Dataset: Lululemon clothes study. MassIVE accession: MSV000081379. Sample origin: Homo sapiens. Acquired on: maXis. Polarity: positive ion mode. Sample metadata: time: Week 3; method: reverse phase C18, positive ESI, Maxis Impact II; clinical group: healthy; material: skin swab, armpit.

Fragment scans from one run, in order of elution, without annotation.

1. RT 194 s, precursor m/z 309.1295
<peaks>
309.1325 (100),
191.1429 (19),
292.1347 (18),
209.1495 (13),
181.0405 (12),
109.1010 (10),
157.0732 (10),
263.0783 (10),
301.0897 (10),
123.1223 (10),
192.1519 (10),
250.2188 (10),
145.1078 (9),
291.0703 (9),
95.0883 (9),
106.0298 (9),
117.9863 (9),
97.0656 (8),
157.0907 (8),
209.1143 (8),
291.1191 (8),
275.1620 (8),
293.2061 (8),
133.0669 (8),
169.0901 (8),
193.0308 (8),
239.1544 (8),
107.0494 (7),
251.1677 (7),
273.1687 (7),
289.2419 (7),
291.1552 (7),
293.1757 (7),
307.2074 (7),
114.0610 (7),
229.1144 (7)
</peaks>

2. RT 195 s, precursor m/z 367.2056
<peaks>
367.2100 (100),
183.1462 (44),
349.2018 (18),
365.1896 (18),
232.1114 (14),
100.1306 (13),
156.0988 (13),
156.1380 (12),
95.0495 (12),
209.0549 (11),
184.0730 (11),
220.9679 (11),
163.1484 (11),
249.1425 (11),
99.0475 (10),
277.1443 (10),
278.1996 (10),
313.1858 (10),
261.1372 (10),
109.0636 (10),
137.0568 (10),
193.0861 (10),
249.1143 (10),
234.1578 (9),
171.0718 (9),
233.1502 (9),
223.1374 (9),
227.0992 (9),
307.0905 (8),
350.1170 (8),
203.0774 (8),
244.1323 (8),
281.1904 (8),
323.1137 (8),
119.0834 (8),
205.1266 (8)
</peaks>

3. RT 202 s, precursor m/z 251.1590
<peaks>
251.1603 (100),
242.1102 (17),
132.0531 (14),
121.0646 (14),
173.1012 (14),
241.0702 (13),
99.0452 (13),
221.1035 (12),
233.0727 (12),
207.1325 (11),
249.0131 (11),
206.1191 (11),
175.1720 (11),
139.0383 (10),
199.1288 (10),
97.0654 (9),
190.1251 (9),
155.1073 (9),
105.0700 (8),
210.1124 (8),
211.0574 (6),
109.0654 (6),
125.0787 (6),
90.9455 (3),
199.1963 (2),
243.2519 (2)
</peaks>

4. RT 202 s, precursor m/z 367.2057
<peaks>
367.2098 (100),
251.1262 (31),
252.1275 (21),
365.1923 (14),
349.2003 (9),
309.1707 (8),
184.0718 (7),
183.0977 (6),
365.1321 (6),
293.1380 (6),
223.0950 (6),
331.1559 (5),
195.0433 (5),
235.0895 (5),
280.1955 (5),
104.1047 (5),
123.0475 (5),
207.1003 (5),
209.1062 (5),
189.1147 (4),
183.0822 (4),
272.1667 (4),
310.1476 (4),
259.1997 (4),
297.6777 (4),
299.1673 (4),
123.0778 (4),
125.0965 (4),
99.0790 (4),
139.0759 (4),
166.1018 (4),
193.0746 (4),
202.1273 (4),
230.1279 (4),
245.1535 (4),
98.0312 (4)
</peaks>

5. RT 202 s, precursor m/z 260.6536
<peaks>
162.0237 (100),
76.0409 (79),
187.1302 (70),
227.1647 (70),
116.0179 (61),
162.1093 (53),
253.1533 (53),
144.1065 (46),
209.1322 (46),
163.0285 (45),
165.1304 (45),
243.1725 (45),
225.1467 (42),
99.0611 (41),
167.0862 (41),
167.1068 (41),
186.1290 (41),
95.0861 (39),
123.0800 (39),
164.0166 (39),
226.7957 (39),
227.1317 (39),
144.0133 (38),
145.1315 (35),
156.0910 (35),
239.1385 (35),
241.1043 (34),
183.1416 (32),
207.0867 (32),
259.1356 (31),
123.1176 (30),
183.1174 (30),
151.0713 (28),
203.0514 (28),
143.1066 (25),
258.1652 (25)
</peaks>

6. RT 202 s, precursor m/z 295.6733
<peaks>
179.0471 (100),
294.1082 (57),
109.0633 (48),
193.1233 (47),
162.0228 (46),
277.1814 (42),
294.1424 (42),
129.0655 (36),
180.0407 (33),
165.0946 (30),
245.0506 (30),
144.0109 (30),
163.0361 (29),
199.0923 (29),
277.1511 (29),
93.0691 (27),
151.1129 (27),
177.0290 (26),
130.0561 (25),
141.0902 (25),
157.0529 (25),
164.0217 (25),
203.0258 (25),
203.1138 (25),
253.1415 (25),
259.1599 (25),
85.0259 (24),
94.0732 (24),
195.1027 (24),
139.0571 (23),
177.1280 (23),
189.1516 (23),
260.1801 (23),
261.1304 (23),
116.0165 (22),
252.1280 (22)
</peaks>

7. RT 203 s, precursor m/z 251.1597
<peaks>
251.1591 (100),
217.1213 (31),
241.0610 (29),
165.1561 (27),
95.0823 (26),
111.0837 (26),
145.1027 (26),
135.1120 (24),
175.1378 (24),
81.1048 (24),
174.1010 (23),
204.1710 (23),
109.0654 (22),
178.0887 (22),
205.1083 (21),
235.0602 (21),
235.1487 (21),
207.1039 (20),
233.1406 (18),
153.0925 (17),
193.1134 (17),
233.1162 (17),
208.1024 (14),
245.0786 (14),
230.0070 (12)
</peaks>

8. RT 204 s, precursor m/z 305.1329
<peaks>
305.1349 (100),
113.0588 (47),
107.0771 (15),
110.0660 (14),
144.1089 (13),
218.1347 (12),
97.0105 (12),
114.0608 (12),
85.0304 (10),
91.0519 (10),
151.1130 (10),
175.0904 (10),
187.1384 (10),
191.1095 (10),
185.0926 (10),
242.1476 (10),
157.0754 (9),
162.0249 (9),
253.0678 (9),
269.1856 (9),
289.1837 (9),
303.1140 (9),
76.0149 (9),
179.0483 (9),
229.0898 (9),
249.1044 (9),
183.1012 (8),
260.1464 (8),
287.2262 (8),
295.0939 (8),
303.2007 (8),
179.0255 (8),
284.0926 (8),
164.1135 (7),
205.1283 (7),
287.1149 (7)
</peaks>

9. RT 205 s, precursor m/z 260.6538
<peaks>
162.0228 (100),
252.1503 (47),
145.0670 (28),
116.0163 (25),
200.1458 (25),
183.1177 (24),
212.0891 (24),
113.0529 (23),
161.9930 (22),
213.1141 (22),
230.1313 (22),
181.1932 (21),
183.1419 (21),
258.1649 (21),
85.0284 (19),
164.0169 (19),
189.1327 (19),
244.1478 (18),
144.0089 (17),
202.1079 (17),
216.0547 (17),
243.1624 (17),
129.0476 (16),
181.1595 (16),
228.1658 (16),
225.1496 (16),
171.0561 (15),
185.0875 (15),
168.1436 (14),
225.1287 (13),
209.1441 (13),
226.1458 (13)
</peaks>

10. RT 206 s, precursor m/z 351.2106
<peaks>
351.2142 (100),
251.1243 (31),
333.2024 (30),
315.1766 (21),
193.1209 (20),
349.2008 (20),
211.1344 (20),
207.1473 (17),
261.1275 (17),
243.1655 (16),
252.1386 (14),
291.1790 (14),
307.1513 (14),
203.1279 (13),
277.0978 (13),
139.0339 (13),
98.0925 (13),
249.1236 (13),
259.0880 (13),
267.1703 (13),
269.2021 (13),
157.0208 (12),
219.1363 (12),
264.0642 (12),
304.1486 (12),
174.1723 (11),
285.0741 (11),
113.0593 (11),
209.1239 (11),
306.1617 (11),
177.0912 (11),
313.2351 (11),
186.0533 (10),
207.1014 (10),
220.1486 (10),
349.1602 (10)
</peaks>

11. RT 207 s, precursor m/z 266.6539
<peaks>
265.1439 (100),
162.0193 (95),
175.1461 (95),
85.0287 (86),
258.1458 (80),
121.1043 (66),
173.0675 (64),
244.1385 (61),
231.1546 (59),
167.1200 (58),
123.1223 (56),
145.0636 (53),
162.1299 (53),
233.1562 (53),
76.0398 (51),
140.1138 (51),
171.1186 (51),
178.1050 (51),
209.1210 (51),
131.0917 (49),
124.0987 (47),
127.1139 (47),
147.1203 (47),
169.1082 (46),
191.1401 (46),
218.1380 (46),
265.1073 (46),
101.0553 (44),
111.0818 (44),
116.0184 (42),
135.0822 (42),
211.1678 (42),
248.0969 (42),
249.1225 (42),
250.1557 (42),
189.1259 (41)
</peaks>

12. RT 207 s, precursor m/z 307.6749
<peaks>
162.0217 (100),
179.0451 (92),
161.0959 (64),
127.1117 (55),
85.0342 (50),
209.1585 (50),
243.1033 (48),
85.0636 (47),
247.1303 (47),
298.1664 (47),
81.0673 (45),
161.9956 (45),
204.1686 (45),
236.0326 (45),
299.0921 (45),
173.1357 (44),
135.1146 (42),
209.1348 (42),
96.0890 (41),
144.0136 (41),
155.1051 (41),
181.0512 (41),
204.1031 (41),
113.0614 (39),
191.1043 (39),
267.0401 (39),
289.1741 (39),
289.1324 (38),
299.2093 (38),
194.0919 (36),
228.0575 (36),
273.1538 (36),
291.1628 (36),
149.0906 (35),
216.1103 (35),
291.2026 (35)
</peaks>

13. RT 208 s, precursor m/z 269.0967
<peaks>
269.0999 (100),
240.0914 (10),
95.0494 (9),
253.1885 (8),
121.0363 (8),
169.0831 (8),
151.0715 (8),
95.0882 (7),
163.0745 (7),
107.0843 (7),
139.1090 (7),
212.0629 (7),
238.0745 (7),
158.8025 (7),
102.0507 (7),
250.1430 (6),
139.0761 (6),
177.0567 (6),
200.9882 (6),
225.1196 (6),
233.1075 (6),
145.0574 (6),
167.1071 (6),
145.1030 (5),
123.1067 (5),
182.1165 (5),
223.0774 (5),
251.1582 (5),
267.1539 (5),
164.0755 (5),
183.0556 (5),
185.1200 (5),
167.0685 (5),
225.1645 (5),
237.1444 (5),
263.0522 (4)
</peaks>

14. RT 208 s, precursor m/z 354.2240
<peaks>
354.2258 (100),
184.0761 (28),
193.1220 (24),
253.1600 (18),
352.2209 (18),
211.1330 (18),
277.1938 (18),
113.0592 (15),
181.0431 (15),
101.0593 (14),
235.1216 (14),
308.1626 (13),
194.1279 (13),
131.0848 (12),
211.1362 (12),
200.1252 (12),
189.1628 (12),
227.1381 (11),
179.0497 (11),
337.0498 (11),
352.1838 (11),
293.1804 (10),
337.2582 (10),
291.0939 (10),
312.1398 (10),
181.0887 (9),
161.0691 (9),
193.0968 (9),
301.2173 (9),
194.1556 (9),
207.1300 (9),
319.1773 (9),
329.0579 (9),
334.2077 (9),
218.1085 (8),
238.1913 (8)
</peaks>

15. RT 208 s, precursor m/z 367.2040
<peaks>
367.2069 (100),
365.1958 (31),
178.0159 (18),
349.2060 (18),
187.1005 (17),
301.2277 (17),
319.0455 (17),
220.0805 (17),
265.1493 (17),
195.0404 (16),
200.1280 (16),
217.1273 (16),
323.1064 (16),
123.0449 (15),
130.0491 (15),
179.1056 (15),
241.2005 (15),
331.1927 (15),
203.1255 (14),
165.1006 (14),
261.1467 (14),
133.0944 (13),
267.1637 (13),
321.1833 (13),
171.1055 (13),
295.1444 (13),
309.1773 (13),
153.0854 (12),
163.1076 (12),
165.1307 (12),
172.1151 (12),
195.0641 (12),
279.1502 (12),
315.1129 (12),
348.1854 (12),
350.2716 (12)
</peaks>

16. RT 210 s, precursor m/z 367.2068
<peaks>
367.2090 (100),
365.1918 (85),
349.2013 (48),
145.0607 (38),
232.1355 (34),
309.1681 (32),
345.1367 (32),
171.0691 (32),
169.0822 (28),
117.1011 (27),
217.1537 (27),
195.0975 (26),
208.0740 (26),
208.0999 (25),
99.0474 (24),
99.0831 (24),
109.0614 (24),
321.1085 (24),
350.2137 (24),
151.0324 (23),
219.1539 (23),
195.0395 (22),
280.2327 (22),
123.1156 (21),
173.1330 (21),
197.0579 (21),
180.0637 (21),
201.0419 (21),
339.1261 (21),
221.1928 (20),
249.1466 (20),
251.1141 (20),
263.1653 (20),
331.1913 (19),
338.6605 (19),
351.1385 (19)
</peaks>

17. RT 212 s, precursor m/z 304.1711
<peaks>
113.0586 (100),
163.1099 (35),
266.0610 (34),
114.0637 (32),
302.2755 (32),
216.1187 (30),
127.1047 (28),
245.0804 (26),
231.1653 (26),
286.2416 (26),
302.1198 (25),
259.0972 (24),
285.2720 (24),
136.0489 (23),
166.1172 (23),
181.1260 (23),
137.0549 (22),
249.1854 (22),
269.1592 (21),
288.0977 (21),
296.1302 (21),
304.1704 (21),
203.1309 (21),
218.0847 (21),
235.0806 (21),
273.1172 (20),
189.1653 (19),
195.1000 (19),
239.1663 (19),
190.1581 (18),
285.2048 (18),
148.0054 (17),
207.1039 (17),
281.0730 (17),
149.0636 (16),
219.0268 (16)
</peaks>

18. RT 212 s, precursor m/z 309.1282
<peaks>
309.1313 (100),
179.0484 (34),
162.0222 (32),
307.1543 (28),
307.2008 (20),
107.0857 (19),
245.0558 (15),
93.0659 (13),
131.0916 (13),
221.1554 (13),
248.1343 (13),
123.1023 (12),
211.1706 (12),
291.1516 (12),
155.1075 (12),
177.1229 (12),
277.2203 (12),
293.2180 (12),
143.1091 (11),
144.0114 (11),
86.0361 (11),
91.0691 (11),
102.0707 (11),
145.0605 (11),
159.1163 (11),
226.1786 (11),
303.0380 (11),
124.0853 (11),
183.1391 (11),
85.0323 (10),
123.0824 (10),
156.0837 (10),
162.0740 (10),
175.1483 (10),
182.0573 (10),
242.1230 (10)
</peaks>

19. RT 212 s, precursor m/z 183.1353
<peaks>
183.1370 (100),
156.1386 (71),
109.0697 (58),
137.0963 (40),
107.0781 (32),
94.0714 (29),
97.0636 (25),
165.0907 (25),
167.1058 (24),
109.1030 (23),
131.9709 (23),
139.0737 (22),
165.1230 (22),
177.9800 (21),
147.0767 (20),
159.9690 (19),
138.0750 (18),
113.9609 (9)
</peaks>

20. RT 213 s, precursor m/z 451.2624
<peaks>
451.2614 (100),
449.2530 (25),
449.2106 (23),
433.2614 (15),
131.0551 (15),
235.1001 (14),
137.0240 (14),
435.2702 (14),
293.1671 (13),
250.1177 (13),
150.0696 (13),
257.0340 (12),
358.2117 (12),
345.1301 (12),
391.2179 (12),
183.1041 (11),
265.1409 (11),
326.1562 (11),
143.0710 (11),
185.0928 (11),
442.6912 (11),
278.1329 (10),
241.0860 (10),
356.1680 (10),
413.2106 (10),
135.0752 (10),
170.0858 (10),
183.1310 (10),
184.0755 (10),
331.1238 (10),
349.1559 (10),
401.1832 (10),
432.2365 (10),
121.0998 (9),
123.0824 (9),
191.1456 (9)
</peaks>

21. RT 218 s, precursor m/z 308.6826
<peaks>
179.0493 (100),
162.0226 (53),
76.0221 (26),
83.0834 (20),
307.1471 (20),
181.0423 (13),
144.1013 (13),
116.0156 (12),
95.0878 (12),
85.0277 (10),
144.0103 (10),
281.1733 (9),
218.1083 (9),
307.1215 (9),
291.1694 (9),
113.0592 (8),
163.0253 (8),
211.1329 (8),
273.1831 (8),
209.1250 (8),
275.1021 (8),
139.0737 (7),
286.2110 (7),
300.2156 (7),
151.0543 (7),
161.9874 (7),
227.1229 (7),
238.1174 (7),
289.2177 (7),
300.1727 (7),
135.1164 (6),
145.1004 (6),
149.0953 (6),
151.1522 (6),
261.2083 (6),
275.2039 (6)
</peaks>

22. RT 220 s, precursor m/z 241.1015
<peaks>
241.0991 (100),
223.1576 (35),
139.0480 (31),
163.0820 (28),
129.0542 (27),
215.0048 (25),
223.1308 (25),
109.0613 (24),
181.1608 (22),
194.1221 (22),
121.1107 (20),
183.1012 (20),
141.0888 (18),
239.0524 (17),
224.1344 (16),
149.0539 (15)
</peaks>

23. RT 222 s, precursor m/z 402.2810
<peaks>
400.2693 (100),
402.2846 (45),
145.0478 (8),
197.1544 (7),
99.0819 (6),
369.2259 (6),
135.0891 (6),
239.1592 (5),
366.1987 (5),
335.1623 (5),
190.1007 (5),
203.1284 (4),
323.1709 (4),
302.2102 (4),
274.1519 (4),
198.0908 (4),
205.0830 (4),
348.1931 (4),
121.0758 (4),
141.0890 (4),
171.0352 (4),
177.1656 (4),
277.1442 (4),
91.0539 (4),
127.1117 (3),
259.1489 (3),
279.1104 (3),
367.2121 (3),
400.4339 (3),
95.0824 (3),
145.0688 (3),
249.1236 (3),
149.1368 (3),
139.0409 (3),
195.0975 (3),
291.1878 (3)
</peaks>

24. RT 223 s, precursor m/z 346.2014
<peaks>
346.2034 (100),
162.0216 (60),
311.2190 (56),
95.0863 (52),
300.1680 (50),
174.1016 (46),
267.1572 (46),
272.1752 (36),
330.1744 (35),
207.1025 (33),
123.0825 (31),
196.1755 (31),
193.0971 (31),
257.1970 (31),
154.0948 (30),
247.1410 (30),
123.0670 (29),
186.1130 (29),
211.1726 (29),
219.0655 (29),
253.1696 (29),
268.1575 (29),
133.0990 (28),
137.0930 (28),
144.0064 (28),
165.1563 (28),
169.1626 (28),
177.0832 (28),
197.1278 (28),
143.0663 (27),
227.1436 (27),
330.3055 (27),
256.1792 (26),
328.2326 (26),
113.0608 (25),
225.1864 (25)
</peaks>

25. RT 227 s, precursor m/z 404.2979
<peaks>
404.2975 (100),
402.2831 (26),
145.0500 (19),
205.1626 (18),
204.1199 (17),
293.1562 (17),
297.1009 (16),
195.0806 (16),
244.1381 (15),
388.2234 (15),
181.0831 (15),
281.1064 (15),
267.1666 (14),
331.1417 (14),
183.1794 (13),
313.8094 (13),
85.0304 (13),
95.0842 (13),
165.0911 (13),
230.1521 (13),
246.1335 (12),
167.0683 (12),
195.1000 (12),
223.1427 (12),
350.2021 (12),
402.1847 (12),
137.1288 (12),
145.0740 (12),
233.0707 (12),
279.1067 (12),
315.1585 (12),
163.1074 (11),
235.0969 (11),
385.1869 (11),
245.0694 (11),
267.0690 (11)
</peaks>

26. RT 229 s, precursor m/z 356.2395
<peaks>
179.0479 (100),
184.0728 (88),
162.0215 (59),
104.1064 (33),
258.1101 (15),
116.0170 (12),
144.0108 (9),
180.0495 (8),
95.0859 (7),
356.2441 (5),
76.0217 (5),
179.1436 (5),
83.0856 (5),
163.0243 (4),
121.1039 (4),
185.0757 (4),
151.1501 (4),
161.1309 (4),
269.1722 (4),
181.0447 (3),
240.0984 (3),
137.1328 (3),
125.0006 (3),
166.0638 (3),
144.1008 (3),
105.1098 (3),
300.1223 (3),
197.1522 (3),
177.0307 (2),
349.6902 (2),
109.0990 (2),
123.0801 (2),
138.1367 (2),
145.0603 (2),
111.1173 (2)
</peaks>

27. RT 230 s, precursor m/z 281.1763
<peaks>
83.0877 (100),
127.1115 (98),
113.0612 (66),
151.1154 (58),
238.0804 (55),
234.9961 (54),
187.1493 (51),
265.0971 (49),
105.0741 (48),
123.0270 (48),
125.0943 (48),
149.0952 (48),
109.0966 (45),
178.1366 (43),
107.0512 (42),
162.1068 (42),
171.1105 (42),
122.0267 (40),
139.0736 (40),
200.0883 (40),
158.1029 (39),
219.1727 (39),
244.1536 (39),
251.1737 (39),
265.1458 (39),
85.0267 (37),
137.1335 (37),
212.0656 (36),
265.1814 (36),
244.1100 (34),
258.1794 (34),
266.2039 (34),
263.1552 (33),
123.1176 (31),
185.1333 (31),
209.1552 (30)
</peaks>

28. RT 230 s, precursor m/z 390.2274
<peaks>
169.1206 (100),
122.0274 (91),
133.1007 (84),
390.2309 (79),
107.0831 (45),
124.0223 (40),
236.1026 (35),
251.1982 (30),
151.1104 (25),
297.1352 (25),
269.2070 (25),
388.2708 (25),
149.0986 (24),
388.2161 (24),
332.1245 (23),
143.0709 (22),
357.1983 (22),
289.1025 (22),
207.0667 (19),
213.1283 (19),
233.1863 (19),
95.0853 (19),
109.1013 (19),
370.1980 (19),
372.2190 (19),
111.0879 (18),
165.1305 (18),
181.1089 (18),
220.1010 (18),
235.1152 (18),
335.2093 (18),
354.2610 (18),
167.1072 (17),
278.0928 (17),
353.2422 (17),
375.2577 (17)
</peaks>

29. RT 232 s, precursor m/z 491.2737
<peaks>
195.0423 (100),
491.2711 (66),
161.1306 (39),
179.0284 (37),
130.0486 (34),
179.0541 (34),
169.0823 (28),
489.2614 (28),
92.0178 (28),
216.1366 (27),
281.1402 (26),
145.0598 (25),
177.0335 (25),
259.1457 (25),
302.2171 (25),
375.1748 (25),
458.2973 (25),
113.0847 (23),
251.1646 (23),
171.1655 (23),
196.0472 (23),
296.1478 (23),
475.2751 (23),
261.0985 (22),
457.2356 (22),
488.2646 (22),
127.0763 (21),
267.1768 (21),
275.0958 (21),
305.1044 (21),
439.2706 (21),
489.7355 (21),
141.0914 (21),
162.0209 (21),
190.0403 (21),
197.0159 (21)
</peaks>

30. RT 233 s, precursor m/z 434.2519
<peaks>
177.1283 (100),
135.1187 (74),
417.2648 (74),
166.1021 (68),
213.1460 (67),
193.1248 (64),
95.0810 (62),
419.2361 (62),
167.1406 (59),
135.0776 (58),
258.0825 (58),
280.2347 (58),
227.1303 (53),
277.1475 (53),
424.2009 (53),
121.9978 (51),
159.1164 (51),
197.1492 (50),
308.0963 (50),
400.1829 (50),
99.0415 (48),
174.0934 (48),
179.1457 (48),
122.0249 (47),
181.0503 (47),
203.1170 (47),
234.1150 (47),
276.0545 (47),
181.1021 (45),
208.1085 (45),
309.2054 (45),
337.2473 (45),
139.0315 (44),
171.1198 (44),
200.1140 (44),
264.0512 (44)
</peaks>

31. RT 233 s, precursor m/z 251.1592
<peaks>
251.1611 (100),
175.1222 (16),
147.1153 (14),
233.1476 (14),
183.0906 (12),
199.0757 (12),
169.1185 (12),
233.0922 (12),
123.0735 (11),
173.0910 (11),
193.1246 (11),
83.0443 (9),
124.0742 (9),
187.1467 (9),
205.1598 (7),
208.1400 (5),
224.1525 (5)
</peaks>

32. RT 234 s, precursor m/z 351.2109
<peaks>
333.1986 (100),
179.0506 (82),
183.0987 (76),
297.1988 (63),
166.0404 (61),
275.1604 (61),
349.2038 (60),
144.0135 (58),
191.0601 (55),
95.0864 (53),
113.0486 (53),
122.0308 (52),
226.1037 (52),
273.0845 (52),
349.2131 (48),
125.0477 (47),
207.1398 (47),
183.1203 (45),
187.1141 (45),
171.1810 (44),
279.1867 (44),
316.1246 (44),
349.1609 (44),
180.1091 (42),
251.1139 (42),
261.1080 (42),
142.0296 (40),
162.0222 (40),
177.0354 (40),
186.1319 (40),
214.1181 (40),
235.1307 (40),
287.2029 (40),
291.1889 (40),
333.1596 (40),
203.1027 (39)
</peaks>

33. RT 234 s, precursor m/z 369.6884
<peaks>
184.0732 (100),
179.0489 (52),
162.0211 (21),
104.1067 (19),
258.1070 (9),
180.0502 (8),
161.0969 (7),
185.0737 (7),
181.0475 (7),
144.0106 (7),
91.0570 (6),
177.0303 (6),
129.0544 (6),
99.0790 (5),
318.1858 (5),
125.0009 (4),
116.0168 (4),
239.1327 (4),
86.0970 (4),
351.2541 (4),
178.0358 (4),
201.1648 (4),
141.0866 (4),
79.0537 (3),
351.1840 (3),
335.1913 (3),
169.1055 (3),
177.0646 (3),
360.9534 (3),
76.0224 (3),
137.1324 (3),
144.0469 (3),
163.0149 (3),
219.1734 (3),
139.1527 (3),
281.1684 (3)
</peaks>

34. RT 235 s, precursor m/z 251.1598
<peaks>
251.1618 (100),
240.1099 (18),
148.0419 (16),
147.1201 (16),
217.0773 (13),
231.9504 (13),
163.1533 (12),
167.0221 (12),
213.0326 (12),
221.1157 (12),
235.1551 (11),
109.1009 (10),
235.1277 (10),
155.1546 (7)
</peaks>

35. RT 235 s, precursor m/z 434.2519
<peaks>
138.0220 (100),
179.1029 (94),
197.1545 (89),
334.1785 (83),
277.2137 (67),
179.1362 (64),
205.0771 (56),
399.2003 (56),
233.1165 (55),
337.1009 (55),
229.1443 (53),
382.0045 (53),
121.0932 (52),
161.0564 (50),
163.1101 (50),
175.1459 (50),
213.0558 (50),
169.1185 (48),
217.1432 (48),
252.1660 (48),
383.2471 (48),
110.1067 (47),
153.0902 (47),
255.0615 (47),
275.1521 (47),
97.1028 (45),
121.0647 (45),
155.1075 (45),
178.0624 (45),
181.0377 (45),
405.1819 (45),
417.1670 (45),
107.0493 (44),
108.0799 (44),
175.0748 (44),
199.0982 (44)
</peaks>

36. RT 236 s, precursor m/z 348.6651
<peaks>
162.0215 (100),
105.0726 (50),
303.2395 (48),
171.1174 (44),
144.0105 (40),
119.0843 (37),
142.0274 (36),
116.0133 (33),
189.1270 (32),
179.0446 (31),
275.1224 (24),
202.1448 (24),
267.1151 (24),
294.2216 (24),
99.0732 (23),
303.1231 (23),
306.2536 (23),
164.0144 (22),
173.0245 (22),
279.1990 (22),
285.2188 (22),
97.1010 (22),
105.0478 (22),
173.1279 (22),
201.1381 (22),
268.2163 (22),
247.1099 (21),
76.0220 (20),
267.2095 (20),
291.1417 (20),
147.1184 (19),
173.1069 (19),
175.1514 (19),
188.1208 (19),
249.0986 (19),
251.1553 (19)
</peaks>

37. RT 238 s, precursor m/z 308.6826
<peaks>
181.1153 (100),
162.0190 (88),
257.1608 (86),
191.1000 (78),
277.1206 (74),
203.1013 (70),
159.1136 (68),
223.1070 (66),
149.0953 (64),
162.1018 (64),
307.1515 (64),
293.1721 (62),
162.0587 (60),
173.0987 (60),
209.1570 (60),
127.0711 (58),
91.0519 (56),
116.0135 (56),
245.1448 (56),
163.1114 (54),
123.0271 (52),
133.0965 (50),
151.1032 (50),
165.1228 (50),
184.0727 (50),
209.1322 (50),
233.1498 (50),
291.1936 (50),
171.1001 (48),
175.1511 (48),
179.0528 (48),
290.1023 (48),
125.0943 (46),
207.1412 (46),
274.1912 (46),
291.2533 (46)
</peaks>

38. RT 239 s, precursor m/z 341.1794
<peaks>
184.0708 (100),
104.1063 (86),
214.1817 (63),
321.1431 (61),
130.0498 (47),
326.1949 (46),
86.1005 (43),
117.0727 (41),
213.1134 (38),
223.1274 (38),
165.0909 (37),
95.0491 (36),
124.9994 (36),
135.1049 (36),
175.0479 (35),
183.0996 (35),
123.0688 (34),
201.9572 (34),
303.1689 (34),
137.0563 (32),
123.0401 (31),
197.1473 (31),
297.2112 (31),
339.1837 (31),
83.0822 (29),
111.1171 (29),
129.0653 (29),
135.0820 (29),
137.1309 (29),
166.1092 (29),
186.0798 (29),
280.1718 (29),
283.1631 (29),
323.1619 (29),
191.1532 (28),
211.0340 (28)
</peaks>

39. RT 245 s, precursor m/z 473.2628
<peaks>
179.0480 (100),
277.2186 (49),
162.0195 (47),
261.1076 (22),
359.1618 (22),
177.1266 (19),
181.0445 (17),
453.3053 (17),
173.1147 (16),
471.2737 (16),
247.1411 (15),
471.3153 (15),
185.0903 (15),
189.1164 (15),
245.1381 (15),
470.3081 (15),
155.0977 (14),
292.1552 (13),
225.0182 (13),
265.1385 (13),
283.2178 (13),
301.1706 (13),
361.1657 (13),
421.1549 (13),
175.1066 (13),
207.1273 (13),
209.1557 (13),
213.1155 (13),
441.2484 (13),
471.2285 (13),
351.1612 (12),
95.0855 (12),
147.0889 (12),
285.1179 (12),
357.6959 (12),
421.2656 (12)
</peaks>

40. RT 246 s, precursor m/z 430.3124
<peaks>
430.3152 (100),
227.1278 (25),
413.2168 (15),
245.1320 (13),
191.1758 (11),
95.0844 (10),
125.0965 (8),
243.1199 (7),
127.1117 (7),
257.1556 (7),
155.0605 (7),
197.1334 (6),
415.2768 (6),
109.1007 (6),
126.1033 (6),
254.2005 (6),
278.1929 (6),
310.6605 (6),
385.1484 (6),
113.0974 (5),
167.1052 (5),
192.1885 (5),
123.0789 (5),
144.1044 (5),
209.1960 (5),
287.0749 (5),
151.1157 (5),
201.0985 (5),
263.0555 (5),
91.0540 (5),
99.0455 (5),
131.0348 (5),
151.0716 (5),
189.1648 (5),
288.1692 (5),
320.1850 (5)
</peaks>
